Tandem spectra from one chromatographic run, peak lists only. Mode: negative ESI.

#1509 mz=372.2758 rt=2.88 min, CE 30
| m/z | rel. int. |
|---|---|
| 75.6378 | 27 |
| 82.2698 | 26 |
| 89.6458 | 26 |
| 95.3343 | 25 |
| 101.4743 | 27 |
| 137.6887 | 29 |
| 139.2373 | 27 |
| 142.2117 | 27 |
| 151.0779 | 28 |
| 151.1658 | 28 |
| 173.4824 | 52 |
| 173.4916 | 100 |
| 223.7060 | 27 |
| 260.5073 | 27 |
| 359.2492 | 31 |

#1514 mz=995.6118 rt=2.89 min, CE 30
| m/z | rel. int. |
|---|---|
| 106.9662 | 5 |
| 107.1137 | 6 |
| 272.0510 | 6 |
| 279.2331 | 100 |
| 331.8793 | 6 |
| 345.3222 | 6 |
| 407.2915 | 10 |
| 476.2785 | 17 |
| 488.5160 | 7 |
| 863.1555 | 8 |
| 879.3127 | 8 |
| 900.5838 | 7 |

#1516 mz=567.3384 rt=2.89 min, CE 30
| m/z | rel. int. |
|---|---|
| 93.1097 | 12 |
| 150.0400 | 11 |
| 279.2329 | 65 |
| 280.2365 | 100 |
| 281.2400 | 51 |
| 282.2426 | 51 |
| 359.7578 | 12 |
| 400.1262 | 12 |
| 403.1378 | 13 |
| 408.0964 | 15 |
| 408.1260 | 15 |
| 430.7457 | 12 |
| 486.2869 | 22 |
| 507.3179 | 16 |

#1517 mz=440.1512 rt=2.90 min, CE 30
| m/z | rel. int. |
|---|---|
| 99.9257 | 67 |
| 100.9335 | 100 |
| 116.9283 | 21 |
| 147.0950 | 10 |
| 315.6645 | 11 |
| 395.1527 | 58 |
| 409.2381 | 9 |

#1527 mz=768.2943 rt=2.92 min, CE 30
| m/z | rel. int. |
|---|---|
| 94.0752 | 7 |
| 112.9855 | 100 |
| 164.9265 | 7 |
| 180.9730 | 9 |
| 210.1692 | 7 |
| 268.3184 | 6 |
| 398.7570 | 7 |
| 426.0585 | 8 |
| 468.2516 | 8 |
| 628.7672 | 8 |

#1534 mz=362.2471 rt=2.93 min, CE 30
| m/z | rel. int. |
|---|---|
| 87.8629 | 89 |
| 131.9251 | 100 |
| 212.7943 | 79 |
| 254.9641 | 81 |
| 280.2713 | 94 |
| 291.0465 | 82 |
| 314.1594 | 81 |

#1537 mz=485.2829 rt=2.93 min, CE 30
| m/z | rel. int. |
|---|---|
| 173.4866 | 1 |
| 485.2829 | 100 |

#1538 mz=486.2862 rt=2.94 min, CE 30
| m/z | rel. int. |
|---|---|
| 108.0871 | 1 |
| 173.4861 | 3 |
| 256.2585 | 1 |
| 486.2863 | 100 |

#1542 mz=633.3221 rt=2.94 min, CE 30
| m/z | rel. int. |
|---|---|
| 85.8650 | 10 |
| 101.1290 | 9 |
| 108.8503 | 10 |
| 112.9855 | 100 |
| 113.9887 | 15 |
| 121.9733 | 9 |
| 131.9087 | 10 |
| 185.0211 | 10 |
| 199.7773 | 10 |
| 201.7976 | 10 |
| 235.9350 | 11 |
| 350.1208 | 9 |
| 376.6936 | 11 |
| 420.3136 | 11 |
| 601.8182 | 10 |

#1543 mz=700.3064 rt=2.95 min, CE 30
| m/z | rel. int. |
|---|---|
| 112.9855 | 100 |
| 113.9016 | 4 |
| 115.0034 | 6 |
| 117.8925 | 4 |
| 208.0061 | 5 |
| 409.8097 | 5 |

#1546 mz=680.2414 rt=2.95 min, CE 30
| m/z | rel. int. |
|---|---|
| 112.9858 | 7 |
| 149.1161 | 8 |
| 196.0377 | 9 |
| 199.0367 | 7 |
| 245.8319 | 8 |
| 251.9265 | 10 |
| 279.2332 | 100 |
| 323.7928 | 7 |
| 339.9015 | 7 |
| 394.9059 | 8 |
| 409.1060 | 10 |
| 425.9154 | 8 |
| 450.9163 | 9 |
| 453.7239 | 8 |
| 476.2783 | 65 |
| 493.1692 | 7 |
| 504.1413 | 8 |
| 534.9085 | 8 |
| 544.2682 | 12 |

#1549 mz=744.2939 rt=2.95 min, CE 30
| m/z | rel. int. |
|---|---|
| 112.9855 | 100 |
| 180.9738 | 8 |

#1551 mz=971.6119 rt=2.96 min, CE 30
| m/z | rel. int. |
|---|---|
| 114.0034 | 5 |
| 148.8131 | 8 |
| 148.8215 | 14 |
| 148.8300 | 24 |
| 148.8396 | 13 |
| 148.8478 | 12 |
| 148.8571 | 7 |
| 148.8649 | 4 |
| 148.8903 | 4 |
| 255.2343 | 6 |
| 276.0554 | 5 |
| 279.2331 | 100 |
| 367.6998 | 5 |
| 384.9772 | 4 |
| 476.2776 | 27 |
| 564.5349 | 4 |
| 602.5796 | 4 |
| 769.4718 | 4 |
| 926.8284 | 5 |
| 960.5240 | 5 |

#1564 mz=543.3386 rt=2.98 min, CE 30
| m/z | rel. int. |
|---|---|
| 197.1655 | 5 |
| 239.8523 | 6 |
| 255.2330 | 38 |
| 256.2365 | 100 |
| 257.2396 | 55 |
| 258.2420 | 45 |
| 285.7682 | 5 |
| 339.1994 | 12 |
| 407.2911 | 45 |
| 483.3144 | 13 |

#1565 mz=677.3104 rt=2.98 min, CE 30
| m/z | rel. int. |
|---|---|
| 112.9855 | 100 |
| 170.9898 | 7 |
| 180.9730 | 6 |
| 186.1955 | 5 |
| 186.8273 | 5 |
| 267.9440 | 5 |
| 299.0579 | 5 |
| 507.0644 | 5 |

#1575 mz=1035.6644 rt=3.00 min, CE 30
| m/z | rel. int. |
|---|---|
| 85.8868 | 4 |
| 255.2331 | 100 |
| 261.2059 | 5 |
| 480.3090 | 61 |
| 651.5362 | 5 |
| 944.2104 | 5 |
| 960.8964 | 5 |
| 1031.0916 | 5 |

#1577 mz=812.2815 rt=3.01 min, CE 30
| m/z | rel. int. |
|---|---|
| 94.1248 | 6 |
| 112.9855 | 100 |
| 180.9729 | 13 |
| 248.9607 | 10 |
| 258.9202 | 7 |
| 300.1121 | 7 |
| 405.6885 | 6 |
| 443.9964 | 7 |
| 763.1205 | 7 |
| 805.5103 | 7 |

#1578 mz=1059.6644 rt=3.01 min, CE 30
| m/z | rel. int. |
|---|---|
| 255.1075 | 21 |
| 255.2331 | 100 |
| 279.2326 | 91 |
| 345.0159 | 23 |
| 413.0368 | 24 |
| 480.3091 | 37 |
| 504.3101 | 78 |
| 624.2113 | 18 |
| 870.7130 | 26 |

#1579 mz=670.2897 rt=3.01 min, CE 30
| m/z | rel. int. |
|---|---|
| 146.9612 | 32 |
| 174.9561 | 100 |
| 197.8932 | 5 |
| 274.8901 | 6 |
| 279.2318 | 6 |
| 370.2485 | 5 |
| 389.0136 | 6 |
| 553.9803 | 5 |

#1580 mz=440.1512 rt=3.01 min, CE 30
| m/z | rel. int. |
|---|---|
| 99.9254 | 55 |
| 100.9337 | 100 |
| 102.0866 | 17 |
| 116.9281 | 21 |
| 144.9227 | 19 |
| 164.9065 | 16 |
| 184.0242 | 19 |
| 285.0298 | 18 |
| 299.9536 | 16 |
| 305.7788 | 17 |
| 354.7409 | 17 |
| 395.1528 | 52 |

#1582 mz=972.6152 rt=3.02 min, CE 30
| m/z | rel. int. |
|---|---|
| 79.9761 | 12 |
| 97.9090 | 13 |
| 107.9040 | 12 |
| 112.9851 | 13 |
| 211.1577 | 12 |
| 231.2297 | 13 |
| 248.9613 | 20 |
| 276.0350 | 14 |
| 279.2329 | 100 |
| 280.2361 | 55 |
| 286.7918 | 13 |
| 353.9774 | 14 |
| 362.8317 | 14 |
| 409.8336 | 19 |
| 476.2782 | 15 |
| 477.2825 | 26 |
| 662.7432 | 14 |
| 806.9443 | 16 |

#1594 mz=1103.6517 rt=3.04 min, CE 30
| m/z | rel. int. |
|---|---|
| 104.0946 | 25 |
| 112.9856 | 100 |
| 117.8460 | 26 |
| 132.9260 | 27 |
| 211.8500 | 31 |
| 265.1289 | 34 |
| 267.2820 | 32 |
| 409.9185 | 40 |
| 500.5362 | 29 |
| 598.3502 | 34 |
| 1019.0517 | 29 |

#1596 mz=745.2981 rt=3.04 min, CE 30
| m/z | rel. int. |
|---|---|
| 110.8800 | 10 |
| 112.9856 | 100 |
| 188.0949 | 10 |
| 197.2161 | 11 |
| 284.6877 | 11 |
| 353.0301 | 12 |
| 409.4287 | 12 |
| 413.6872 | 13 |
| 617.8732 | 11 |

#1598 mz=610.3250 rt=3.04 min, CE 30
| m/z | rel. int. |
|---|---|
| 84.8740 | 20 |
| 112.9856 | 100 |
| 114.9892 | 25 |
| 152.9954 | 26 |
| 157.9071 | 18 |
| 205.9003 | 19 |
| 281.2480 | 64 |
| 417.5031 | 23 |
| 443.3881 | 19 |
| 493.9365 | 24 |

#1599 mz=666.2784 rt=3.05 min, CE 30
| m/z | rel. int. |
|---|---|
| 102.9567 | 100 |
| 115.9391 | 17 |
| 142.9952 | 16 |
| 148.8186 | 29 |
| 148.8245 | 25 |
| 148.8302 | 74 |
| 148.8375 | 45 |
| 148.8429 | 29 |
| 148.8488 | 23 |
| 148.8546 | 25 |
| 268.7175 | 14 |
| 365.0416 | 19 |
| 407.9170 | 16 |
| 598.2534 | 17 |

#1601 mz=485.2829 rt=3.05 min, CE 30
| m/z | rel. int. |
|---|---|
| 173.4872 | 1 |
| 485.2828 | 100 |

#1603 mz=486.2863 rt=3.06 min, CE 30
| m/z | rel. int. |
|---|---|
| 77.9167 | 1 |
| 164.8373 | 1 |
| 325.3353 | 1 |
| 486.2861 | 100 |

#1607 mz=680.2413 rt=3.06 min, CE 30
| m/z | rel. int. |
|---|---|
| 116.9287 | 8 |
| 172.1348 | 7 |
| 208.0337 | 8 |
| 255.9699 | 8 |
| 279.2336 | 100 |
| 280.2922 | 8 |
| 476.2781 | 58 |
| 544.2682 | 19 |
| 636.4243 | 9 |

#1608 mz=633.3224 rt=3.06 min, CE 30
| m/z | rel. int. |
|---|---|
| 92.9582 | 16 |
| 99.0839 | 19 |
| 112.9854 | 100 |
| 165.9016 | 17 |
| 202.9044 | 16 |
| 206.2098 | 16 |
| 450.7311 | 20 |
| 560.8965 | 18 |
| 588.2479 | 19 |

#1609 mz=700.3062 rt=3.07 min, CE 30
| m/z | rel. int. |
|---|---|
| 104.1435 | 9 |
| 112.9855 | 100 |
| 119.1222 | 7 |
| 201.2396 | 9 |
| 231.1972 | 7 |
| 279.2327 | 10 |
| 325.3347 | 9 |
| 366.0965 | 8 |
| 383.7186 | 7 |
| 409.2852 | 10 |
| 464.4590 | 8 |

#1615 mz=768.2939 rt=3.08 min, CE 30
| m/z | rel. int. |
|---|---|
| 102.9239 | 16 |
| 112.9855 | 100 |
| 148.8127 | 28 |
| 148.8212 | 33 |
| 148.8292 | 62 |
| 148.8389 | 54 |
| 148.8469 | 38 |
| 148.8549 | 19 |
| 148.8629 | 15 |
| 219.7961 | 14 |
| 268.7646 | 16 |
| 297.2859 | 16 |
| 364.8920 | 15 |
| 399.3295 | 16 |
| 457.2474 | 14 |
| 545.8666 | 14 |

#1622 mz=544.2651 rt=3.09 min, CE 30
| m/z | rel. int. |
|---|---|
| 279.2331 | 100 |
| 476.2780 | 9 |

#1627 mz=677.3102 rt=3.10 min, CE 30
| m/z | rel. int. |
|---|---|
| 76.0208 | 7 |
| 112.9855 | 100 |
| 113.9890 | 9 |
| 128.1069 | 7 |
| 210.8469 | 7 |
| 255.2337 | 9 |
| 281.2507 | 7 |
| 407.3214 | 9 |
| 503.3654 | 9 |

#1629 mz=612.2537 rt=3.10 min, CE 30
| m/z | rel. int. |
|---|---|
| 116.9282 | 4 |
| 152.9953 | 5 |
| 209.9834 | 4 |
| 279.2330 | 100 |
| 288.0819 | 5 |
| 476.2787 | 36 |
| 544.2675 | 6 |

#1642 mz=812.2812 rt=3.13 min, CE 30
| m/z | rel. int. |
|---|---|
| 79.0120 | 8 |
| 112.9856 | 100 |
| 180.9733 | 17 |
| 248.9609 | 21 |
| 447.8733 | 9 |
| 616.4901 | 9 |

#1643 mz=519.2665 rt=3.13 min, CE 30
| m/z | rel. int. |
|---|---|
| 127.0509 | 5 |
| 383.2917 | 100 |

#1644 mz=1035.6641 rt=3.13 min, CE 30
| m/z | rel. int. |
|---|---|
| 96.0296 | 18 |
| 106.9694 | 23 |
| 107.9805 | 20 |
| 255.2336 | 100 |
| 407.7877 | 23 |
| 433.7226 | 22 |
| 480.3106 | 39 |
| 526.3803 | 23 |
| 806.1487 | 21 |
| 943.7505 | 24 |

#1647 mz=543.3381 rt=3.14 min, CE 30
| m/z | rel. int. |
|---|---|
| 85.9047 | 13 |
| 129.8610 | 12 |
| 134.9778 | 12 |
| 148.8114 | 21 |
| 148.8194 | 39 |
| 148.8276 | 45 |
| 148.8368 | 63 |
| 148.8450 | 33 |
| 148.8532 | 23 |
| 148.8618 | 14 |
| 148.8844 | 11 |
| 174.1383 | 13 |
| 253.2463 | 14 |
| 255.2328 | 37 |
| 256.2365 | 100 |
| 257.2391 | 49 |
| 258.2421 | 44 |
| 336.6755 | 15 |
| 407.2914 | 70 |
| 484.6758 | 14 |

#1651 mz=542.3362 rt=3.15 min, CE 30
| m/z | rel. int. |
|---|---|
| 255.2330 | 100 |
| 256.2365 | 96 |
| 257.2395 | 81 |
| 482.3153 | 20 |

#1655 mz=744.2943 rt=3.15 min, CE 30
| m/z | rel. int. |
|---|---|
| 112.9855 | 100 |
| 180.9731 | 15 |
| 243.7787 | 5 |
| 409.1446 | 7 |
| 427.4617 | 5 |

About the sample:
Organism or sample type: Helicoverpa armigera
Mass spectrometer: Thermo Fusion Tribrid Orbitrap
Method: negative mode
Time: mid response (12-24 h)
Medium: artificial diet
Treatment: artificial diet with rCanPI-7 protease inhibitor
Material: whole larvae
This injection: sample source: Mid
Title: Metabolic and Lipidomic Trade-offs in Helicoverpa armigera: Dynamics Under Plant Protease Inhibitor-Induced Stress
